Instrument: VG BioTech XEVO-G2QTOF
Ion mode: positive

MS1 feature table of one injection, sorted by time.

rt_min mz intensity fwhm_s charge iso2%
3.63 177.055 4.1e2 1 - -
3.63 608.164 9.0e2 2 1 -
3.63 325.107 4.7e2 1 - -
3.64 86.096 3.6e2 3 - -
3.64 86.098 3.9e2 1 - -
3.64 127.039 3.4e2 3 - -
3.64 191.143 4.6e2 4 - -
3.64 705.216 3.4e2 4 - -
3.64 130.050 3.7e2 2 - -
3.67 353.172 9.8e2 2 - -
3.67 163.040 5.6e2 2 - -
3.67 193.050 5.4e2 3 - -
3.67 191.035 3.5e2 3 - -
3.67 335.162 7.6e2 2 1 -
3.67 209.045 7.3e2 3 - -
3.67 326.061 6.4e2 2 - -
3.67 128.949 4.3e2 2 - -
3.67 192.043 3.4e2 2 - -
3.67 154.990 5.1e2 10 - -
3.68 209.153 7.4e2 4 - -
3.68 227.168 4.0e2 1 - -
3.68 597.168 5.7e2 0 - -
3.68 307.128 4.0e2 0 - -
3.68 303.137 3.8e2 1 - -
3.69 209.151 5.6e2 1 - -
3.69 218.103 7.6e2 2 - -
3.69 110.020 3.7e2 1 - -
3.69 104.035 4.8e2 2 - -
3.70 200.091 4.4e2 2 - -
3.71 173.101 7.5e2 3 - -
3.72 339.111 3.5e2 1 - -
3.72 648.083 5.2e2 1 - -
3.72 118.066 9.8e2 3 1 -
3.72 450.116 4.9e2 1 - -
3.72 144.045 4.3e2 2 - -
3.73 325.053 4.3e2 1 - -
3.73 695.362 3.6e2 2 - -
3.74 450.108 9.6e2 2 1 -
3.74 207.141 3.6e2 1 - -
3.74 171.993 3.5e2 2 - -
3.74 159.043 9.2e2 3 - -
3.75 130.966 7.9e2 3 - -
3.76 127.041 5.0e2 1 - -
3.76 463.123 3.8e2 1 - -
3.76 361.092 3.4e2 2 - -
3.76 207.137 3.4e2 2 - -
3.76 463.118 5.6e2 1 - -
3.76 182.986 5.2e2 2 - -
3.76 741.216 5.6e2 1 - -
3.76 162.052 3.7e2 1 - -
3.77 182.988 5.2e2 1 - -
3.77 127.037 5.0e2 2 - -
3.77 231.047 5.3e2 1 - -
3.77 450.112 4.0e2 0 - -
3.77 111.020 4.1e2 1 - -
3.78 625.187 5.5e2 1 - -
3.78 353.178 4.9e2 2 - -
3.78 625.179 5.0e2 1 - -
3.79 235.181 3.9e2 1 - -
3.79 575.178 8.0e2 2 - -
3.79 353.170 5.5e2 1 - -
3.80 209.082 3.9e2 1 - -
3.80 172.096 6.1e2 1 - -
3.81 595.155 3.4e2 1 - -
3.81 315.136 7.2e2 2 - -
3.81 741.235 6.5e2 1 - -
3.81 182.985 6.9e2 2 - -
3.81 171.993 3.8e2 1 - -
3.81 595.172 3.4e2 1 - -
3.82 512.210 3.3e2 2 - -
3.82 128.951 5.8e2 4 - -
3.83 189.127 7.3e2 2 - -
3.83 110.019 3.9e2 3 - -
3.84 369.192 4.5e2 1 - -
3.85 189.091 3.8e2 1 - -
3.85 110.022 3.6e2 1 - -
3.85 219.102 6.0e2 1 - -
3.85 799.328 5.7e2 1 - -
3.86 189.095 5.1e2 1 - -
3.86 162.095 7.3e2 3 - -
3.86 151.077 6.5e2 3 - -
3.86 111.021 4.2e2 3 - -
3.86 310.145 5.8e2 1 2 -
3.86 182.987 4.5e2 1 - -
3.86 635.276 3.9e2 2 - -
3.87 315.135 3.8e2 2 - -
3.87 799.340 9.6e2 1 1 -
3.88 182.985 5.3e2 1 - -
3.88 110.020 4.2e2 1 - -
3.89 193.126 3.7e2 2 - -
3.89 171.995 3.4e2 1 - -
3.90 433.111 5.2e2 2 - -
3.91 154.991 5.6e2 2 - -
3.91 741.227 4.4e2 2 - -
3.92 225.145 3.5e2 1 - -
3.92 169.978 9.6e2 4 - -
3.92 128.954 6.0e2 1 - -
3.93 171.994 4.0e2 1 - -
3.93 169.122 3.4e2 1 - -
3.93 144.045 4.9e2 3 - -
3.94 207.064 6.0e2 3 - -
3.94 182.985 7.2e2 3 - -
3.94 111.020 6.3e2 1 - -
3.96 581.186 3.7e2 1 - -
3.97 123.081 4.6e2 3 - -
3.97 582.176 4.2e2 1 - -
3.98 167.107 8.4e2 1 1 -
3.98 528.056 3.5e2 1 - -
3.98 436.122 4.9e2 1 - -
3.98 130.051 3.5e2 1 - -
3.98 151.077 7.0e2 3 - -
3.98 121.101 4.3e2 1 - -
3.98 141.958 3.8e2 2 - -
3.98 107.085 4.8e2 2 - -
3.98 121.104 3.7e2 1 - -
3.99 492.149 7.5e2 2 - -
3.99 223.132 5.4e2 1 - -
3.99 440.116 4.8e2 1 - -
3.99 975.247 4.5e2 0 - -
3.99 149.097 7.6e2 3 - -
3.99 129.054 4.6e2 3 - -
3.99 151.073 6.5e2 1 - -
3.99 147.117 6.8e2 3 - -
4.00 528.060 3.6e2 2 1 -
4.01 167.108 5.0e2 1 - -
4.01 206.055 6.4e2 1 - -
4.01 186.953 8.5e2 1 - -
4.01 189.049 3.5e2 1 - -
4.02 503.187 6.8e2 1 - -
4.02 975.232 3.6e2 2 1 -
4.02 205.043 1.0e3 1 - -
4.02 207.064 5.3e2 1 - -
4.02 358.142 6.0e2 2 - -
4.02 144.067 5.2e2 2 - -
4.02 161.079 6.4e2 2 - -
4.03 503.193 7.7e2 1 - -
4.03 146.060 3.6e2 2 - -
4.03 137.060 3.8e2 3 - -
4.03 358.136 5.1e2 1 - -
4.03 177.049 7.6e2 3 - -
4.04 219.100 7.5e2 1 - -
4.04 435.128 3.7e2 1 - -
4.04 463.129 7.6e2 1 - -
4.04 128.952 4.2e2 1 - -
4.05 463.117 6.8e2 1 1 -
4.06 193.086 4.9e2 2 - -
4.07 220.100 3.7e2 0 - -
4.08 461.130 6.7e2 3 - -
4.08 219.099 8.0e2 1 - -
4.08 433.111 9.9e2 1 - -
4.08 111.020 4.7e2 1 - -
4.09 122.061 6.5e2 2 - -
4.09 130.965 6.1e2 1 - -
4.09 465.101 4.2e2 1 - -
4.10 255.087 3.5e2 1 - -
4.10 292.078 4.2e2 2 - -
4.11 130.967 6.2e2 8 - -
4.11 207.062 4.0e2 0 - -
4.12 433.114 4.9e2 2 1 -
4.12 128.951 6.8e2 3 - -
4.12 344.055 3.9e2 2 - -
4.12 292.083 7.9e2 2 - -
4.13 306.095 5.7e2 2 - -
4.13 325.099 4.3e2 1 - -
4.13 116.070 3.6e2 2 - -
4.13 182.986 6.2e2 3 - -
4.13 348.276 6.2e2 2 - -
4.13 171.993 4.0e2 1 - -
4.13 237.113 8.0e2 2 - -
4.14 219.105 4.5e2 1 - -
4.14 292.077 3.4e2 1 - -
4.14 110.021 4.8e2 3 - -
4.14 182.988 3.6e2 1 - -
4.15 201.054 4.1e2 3 - -
4.15 177.057 4.8e2 1 - -
4.15 356.124 3.4e2 3 - -
4.15 325.109 7.8e2 2 1 -
4.15 263.089 3.6e2 1 - -
4.15 441.141 4.8e2 1 - -
4.16 541.181 6.3e2 2 - -
4.16 155.069 6.3e2 3 - -
4.16 348.278 5.4e2 2 - -
4.16 202.124 4.9e2 2 - -
4.16 347.128 3.7e2 1 - -
4.16 457.110 9.2e2 2 - -
4.16 182.984 5.4e2 4 - -
4.17 130.964 4.0e2 3 - -
4.19 512.211 7.1e2 2 1 -
4.20 179.066 6.0e2 3 - -
4.20 154.990 4.9e2 4 - -
4.20 124.112 4.7e2 3 - -
4.20 111.020 4.5e2 1 - -
4.20 176.047 4.1e2 1 - -
4.20 171.992 3.5e2 1 - -
4.20 335.158 3.4e2 1 - -
4.21 735.095 4.7e2 1 - -
4.21 182.986 4.3e2 1 - -
4.21 489.142 3.7e2 1 - -
4.21 224.068 4.9e2 2 - -
4.21 229.975 5.3e2 3 - -
4.21 348.272 3.9e2 1 - -
4.22 177.055 5.9e2 4 - -
4.22 513.095 5.6e2 1 - -
4.22 182.982 5.0e2 1 - -
4.22 436.031 3.7e2 1 - -
4.22 395.005 6.2e2 1 - -
4.22 1076.181 4.1e2 1 - -
4.22 177.051 5.3e2 2 - -
4.22 1415.249 3.6e2 0 - -
4.22 619.073 4.3e2 1 - -
4.22 363.068 6.1e2 2 - -
4.22 342.089 5.7e2 1 - -
4.22 393.084 3.6e2 1 - -
4.23 380.048 4.9e2 2 1 -
4.23 275.052 4.3e2 1 - -
4.23 1074.168 3.5e2 1 - -
4.23 1076.153 5.0e2 2 1 -
4.23 193.126 4.8e2 1 - -
4.23 436.025 3.4e2 3 - -
4.23 317.106 3.4e2 1 - -
4.23 1416.255 4.5e2 1 1 -
4.23 358.113 4.5e2 1 - -
4.23 315.138 4.3e2 1 - -
4.23 395.000 3.9e2 2 - -
4.23 369.096 7.8e2 2 - -
4.23 148.048 5.8e2 3 - -
4.23 1076.191 5.2e2 1 1 35
4.23 384.122 4.3e2 1 - -
4.23 210.073 4.2e2 1 - -
4.24 192.042 5.5e2 3 - -
4.24 393.079 4.4e2 1 - -
4.24 547.151 4.2e2 1 - -
4.24 169.975 4.0e2 1 - -
4.24 226.080 6.6e2 2 - -
4.24 206.057 5.0e2 3 - -
4.24 413.016 3.8e2 1 - -
4.24 193.048 5.8e2 2 - -
4.24 1415.248 5.5e2 1 - -
4.24 503.114 4.9e2 2 - -
4.24 518.135 4.3e2 1 - -
4.24 682.187 3.4e2 1 - -
4.24 339.073 8.7e2 1 - -
4.24 527.101 8.2e2 2 - -
4.24 317.100 5.0e2 1 - -
4.24 649.118 5.0e2 1 - -
4.24 601.062 4.2e2 2 - -
4.24 633.110 8.7e2 3 - -
4.24 545.126 6.6e2 2 - -
4.24 325.103 3.6e2 1 1 -
4.24 1074.146 3.5e2 1 - -
4.25 679.153 9.6e2 2 1 -
4.25 531.117 4.2e2 0 - -
4.25 223.064 4.1e2 1 - -
4.25 499.088 4.0e2 2 - -
4.25 384.129 3.4e2 1 - -
4.25 518.142 5.1e2 1 1 -
4.25 275.056 5.0e2 3 - -
4.25 545.134 6.9e2 2 - -
4.25 547.140 3.7e2 1 1 -
4.25 209.045 8.7e2 5 - -
4.25 514.105 8.1e2 4 - -
4.25 226.077 6.6e2 1 - -
4.25 1076.169 5.4e2 1 - -
4.25 436.182 4.6e2 1 - -
4.25 392.041 1.0e3 4 - -
4.25 391.066 7.9e2 2 - -
4.25 619.080 4.9e2 2 - -
4.26 813.154 7.7e2 2 1 23
4.26 363.073 5.3e2 1 - -
4.26 350.005 5.0e2 2 - -
4.26 177.047 3.4e2 2 - -
4.26 342.091 6.0e2 1 - -
4.26 339.078 5.1e2 1 - -
4.26 464.212 6.3e2 2 - -
4.26 326.060 4.8e2 3 - -
4.26 205.120 3.5e2 1 - -
4.26 194.054 4.0e2 2 - -
4.26 231.064 8.2e2 3 - -
4.26 436.179 7.7e2 2 1 -
4.26 163.042 7.2e2 1 - -
4.26 229.977 5.4e2 0 - -
4.26 518.144 5.0e2 1 - -
4.26 562.163 4.4e2 1 - -
4.26 813.172 3.9e2 1 - -
4.26 649.145 6.5e2 1 - -
4.26 384.114 6.0e2 6 - -
4.26 206.061 5.9e2 1 - -
4.26 649.107 5.6e2 1 - -
4.26 342.085 4.6e2 1 - -
4.27 193.051 6.1e2 2 - -
4.27 735.092 5.6e2 1 - -
4.27 137.060 5.0e2 3 - -
4.27 369.100 4.5e2 1 - -
4.27 155.069 4.4e2 2 - -
4.27 130.965 3.7e2 3 - -
4.27 240.094 7.6e2 2 - -
4.27 464.203 4.7e2 1 - -
4.27 351.083 3.3e2 2 - -
4.27 545.127 5.7e2 2 1 -
4.27 207.139 3.8e2 1 - -
4.27 436.186 6.6e2 1 - -
4.27 231.060 4.2e2 1 - -
4.27 336.165 3.9e2 1 - -
4.28 573.269 5.9e2 2 - -
4.28 394.999 4.0e2 1 1 -
4.28 436.025 4.0e2 1 - -
4.28 679.144 4.9e2 1 1 24
4.28 464.212 5.2e2 1 1 -
4.28 562.155 5.1e2 1 - -
4.28 111.020 3.6e2 1 - -
4.28 355.070 4.9e2 1 - -
4.29 391.068 5.0e2 1 - -
4.29 350.011 3.8e2 1 - -
4.29 380.098 6.4e2 2 - -
4.30 518.135 5.6e2 2 - -
4.30 275.058 3.5e2 1 - -
4.30 470.178 4.3e2 1 - -
4.30 679.149 5.3e2 2 - -
4.30 191.035 3.6e2 1 - -
4.30 679.160 3.5e2 1 - -
4.31 363.066 9.1e2 2 - -
4.31 397.006 4.1e2 1 - -
4.31 275.052 3.8e2 1 - -
4.31 436.028 9.8e2 3 - -
4.31 331.120 8.8e2 2 - -
4.31 734.073 6.0e2 3 - -
4.31 736.084 4.6e2 1 - -
4.31 395.001 6.2e2 1 - -
4.31 342.091 4.0e2 1 - -
4.31 110.022 3.7e2 1 - -
4.31 231.062 4.8e2 1 - -
4.31 111.021 4.1e2 1 - -
4.31 381.045 4.6e2 2 - -
4.32 735.080 9.5e2 1 - -
4.32 514.109 6.4e2 1 - -
4.32 359.112 4.8e2 1 - -
4.32 380.045 5.0e2 1 - -
4.32 326.056 4.4e2 1 - -
4.32 297.059 4.0e2 2 - -
4.32 206.057 3.7e2 1 - -
4.32 679.170 3.6e2 1 - -
4.33 231.062 4.4e2 1 - -
4.33 209.042 6.5e2 2 - -
4.33 391.064 6.2e2 1 - -
4.33 469.173 5.1e2 1 - -
4.33 275.058 4.2e2 1 - -
4.33 176.044 7.6e2 0 - -
4.34 679.148 4.1e2 2 - -
4.34 518.136 4.2e2 2 - -
4.34 436.030 6.0e2 1 - -
4.34 469.190 4.4e2 2 - -
4.34 297.057 3.5e2 1 - -
4.35 154.991 5.5e2 1 - -
4.35 209.154 5.3e2 2 - -
4.35 163.042 4.5e2 1 - -
4.35 175.073 3.8e2 1 - -
4.35 111.019 3.9e2 1 - -
4.35 341.144 3.8e2 2 - -
4.36 182.985 5.4e2 2 - -
4.36 279.096 3.6e2 1 - -
4.36 341.135 6.0e2 2 - -
4.36 166.108 4.6e2 1 - -
4.36 175.076 3.8e2 1 - -
4.36 171.994 3.7e2 2 - -
4.36 514.096 3.5e2 1 - -
4.36 469.181 3.3e2 2 - -
4.37 391.067 4.9e2 1 - -
4.37 110.021 4.0e2 1 - -
4.37 166.104 3.7e2 2 - -
4.37 355.120 3.6e2 1 - -
4.38 154.987 3.5e2 1 - -
4.38 179.037 4.0e2 3 - -
4.38 513.101 8.4e2 3 - -
4.38 355.114 4.6e2 2 - -
4.38 169.977 7.2e2 3 - -
4.38 180.032 4.3e2 1 - -
4.39 355.124 4.5e2 1 - -
4.39 184.140 5.4e2 2 - -
4.40 119.052 3.8e2 2 - -
4.40 177.055 3.4e2 3 - -
4.40 401.163 3.8e2 2 - -
4.40 517.128 7.7e2 2 - -
4.41 339.072 7.2e2 2 - -
4.41 331.116 6.8e2 5 - -
4.42 109.101 4.0e2 1 - -
4.42 111.019 4.0e2 2 - -
4.42 191.033 8.9e2 2 - -
4.42 186.956 9.8e2 11 - -
4.43 154.989 5.5e2 2 - -
4.43 247.107 3.5e2 1 - -
4.43 541.199 3.5e2 1 - -
4.43 340.081 6.0e2 1 - -
4.44 201.101 5.2e2 1 - -
4.44 213.037 3.6e2 2 - -
4.44 133.101 9.9e2 2 - -
4.44 213.042 3.5e2 1 - -
4.44 559.204 4.1e2 1 - -
4.44 109.029 3.5e2 3 - -
4.44 517.141 3.7e2 1 - -
4.45 231.054 5.0e2 1 - -
